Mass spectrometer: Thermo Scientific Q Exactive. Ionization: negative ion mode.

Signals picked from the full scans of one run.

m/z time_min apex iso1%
327.999 17.07 3.2e5 -
156.001 17.07 3.0e5 -
100.004 17.07 2.4e5 -
774.973 17.07 1.4e5 -
541.098 17.07 1.4e5 -
662.999 17.07 1.2e5 -
83.025 17.08 7.6e5 -
554.489 17.08 4.5e5 -
911.492 17.08 3.8e5 -
870.992 17.08 2.8e5 -
605.016 17.08 2.7e5 -
840.969 17.08 4.7e5 85
569.006 17.08 4.5e5 -
817.008 17.08 4.3e5 -
669.971 17.08 3.4e5 -
681.959 17.08 2.7e5 -
853.449 17.08 1.3e5 -
677.964 17.08 1.2e5 -
723.024 17.08 1.2e5 -
550.949 17.09 4.8e5 -
845.965 17.09 4.7e5 -
647.972 17.09 4.3e5 -
800.964 17.09 3.0e5 -
682.024 17.09 2.4e5 -
544.940 17.09 1.3e5 -
896.017 17.09 1.2e5 -
822.979 17.09 7.1e5 -
751.481 17.09 7.0e5 -
534.994 17.09 4.3e5 -
606.998 17.09 4.3e5 -
795.972 17.09 2.8e5 -
879.544 17.09 2.2e5 -
374.004 17.09 1.4e5 -
240.973 17.09 1.3e5 -
451.988 17.10 3.8e5 -
166.993 17.10 2.9e5 -
346.009 17.10 1.6e5 -
637.019 17.10 1.4e5 -
83.025 17.10 6.5e5 -
721.959 17.10 5.7e5 -
